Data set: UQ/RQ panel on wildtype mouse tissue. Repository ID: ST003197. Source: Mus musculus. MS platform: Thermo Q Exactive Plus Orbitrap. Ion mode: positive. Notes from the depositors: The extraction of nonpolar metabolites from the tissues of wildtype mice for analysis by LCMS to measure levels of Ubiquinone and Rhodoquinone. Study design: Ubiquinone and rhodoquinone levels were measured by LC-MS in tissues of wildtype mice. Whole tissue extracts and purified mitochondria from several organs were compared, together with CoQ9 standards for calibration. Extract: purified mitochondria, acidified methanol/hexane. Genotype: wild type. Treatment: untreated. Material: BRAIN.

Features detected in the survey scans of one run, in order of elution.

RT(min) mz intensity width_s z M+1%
8.49 686.394 4.2e4 2 - -
8.49 611.630 3.3e4 2 - -
8.50 880.615 3.1e4 11 - -
8.51 638.649 3.2e4 16 - -
8.52 631.624 2.8e4 2 - -
8.53 610.614 6.6e4 2 - -
8.54 774.444 3.5e4 3 - -
8.56 905.863 2.9e4 2 - -
8.57 788.637 3.2e4 3 - -
8.57 614.490 2.7e4 1 - -
8.57 730.433 3.1e4 4 - -
8.58 753.518 3.2e4 23 - -
8.59 730.564 3.4e4 2 - -
8.59 925.776 3.2e4 12 - -
8.59 926.772 2.7e4 6 1 52
8.60 904.842 4.5e4 12 - -
8.60 778.575 2.8e4 12 - -
8.60 666.626 2.9e4 2 - -
8.61 638.652 3.1e4 2 - -
8.61 926.775 2.8e4 7 - -
8.61 807.572 2.8e4 55 - -
8.61 788.482 2.7e4 2 - -
8.62 610.615 6.9e4 4 - -
8.62 793.575 3.2e4 15 - -
8.62 686.395 4.2e4 2 - -
8.62 631.624 3.0e4 4 - -
8.62 820.605 2.9e4 33 - -
8.62 793.574 2.7e4 4 - -
8.63 638.643 3.2e4 6 - -
8.63 601.459 2.7e4 4 - -
8.64 611.618 3.5e4 9 - -
8.64 788.638 3.3e4 8 - -
8.65 730.433 3.1e4 1 - -
8.65 686.542 2.9e4 13 - -
8.66 810.565 3.9e4 24 1 48
8.66 610.629 7.5e4 5 - -
8.66 896.725 2.8e4 32 - -
8.67 832.667 3.1e4 7 - -
8.67 730.562 3.6e4 9 - -
8.67 611.619 3.1e4 3 - -
8.67 631.623 2.7e4 2 - -
8.68 686.406 4.2e4 1 - -
8.68 836.596 3.1e4 3 - -
8.69 610.615 6.0e4 1 - -
8.70 793.568 3.2e4 3 - -
8.71 686.397 4.3e4 3 - -
8.72 686.405 4.9e4 1 1 39
8.72 730.425 4.3e4 20 - -
8.72 631.624 4.1e4 6 - -
8.72 836.584 3.3e4 5 - -
8.72 638.645 3.1e4 11 - -
8.72 899.757 3.1e4 11 - -
8.72 604.607 2.9e4 2 1 41
8.72 713.445 2.8e4 36 - -
8.74 879.822 2.7e4 6 - -
8.74 883.790 2.7e4 9 - -
8.75 730.566 3.2e4 1 - -
8.75 854.583 3.1e4 12 - -
8.75 900.752 3.7e4 42 - -
8.76 832.671 2.8e4 2 - -
8.76 878.822 4.4e4 13 - -
8.77 686.396 5.0e4 6 - -
8.77 730.563 3.4e4 5 - -
8.78 638.652 2.9e4 2 - -
8.78 610.630 7.0e4 2 - -
8.79 810.568 3.6e4 11 1 54
8.79 890.638 3.3e4 2 - -
8.80 610.614 7.5e4 2 - -
8.80 730.432 3.0e4 1 - -
8.81 686.542 3.0e4 9 1 50
8.82 907.647 2.8e4 5 - -
8.82 686.398 5.5e4 9 - -
8.82 835.594 4.5e4 12 - -
8.83 611.618 3.3e4 9 - -
8.83 610.629 7.0e4 2 - -
8.83 631.624 3.5e4 13 - -
8.83 893.704 3.0e4 8 - -
8.84 880.617 3.0e4 27 - -
8.84 788.616 3.2e4 10 - -
8.85 832.664 3.2e4 6 - -
8.85 610.615 6.7e4 1 - -
8.85 788.483 2.8e4 4 - -
8.85 919.715 2.7e4 7 - -
8.87 631.641 3.4e4 1 - -
8.87 780.582 2.9e4 21 1 46
8.88 610.629 6.5e4 1 - -
8.88 638.617 3.2e4 4 - -
8.90 810.565 3.1e4 1 - -
8.91 807.574 3.0e4 7 - -
8.92 610.615 7.2e4 7 - -
8.92 611.633 3.3e4 2 - -
8.93 610.631 6.3e4 1 - -
8.93 611.620 3.2e4 1 - -
8.94 807.574 3.1e4 34 - -
8.94 686.404 4.8e4 1 - -
8.94 723.512 3.4e4 51 1 45
8.94 788.616 3.1e4 5 - -
8.94 730.559 3.5e4 8 - -
8.94 611.630 2.9e4 1 - -
8.94 601.452 2.7e4 2 - -
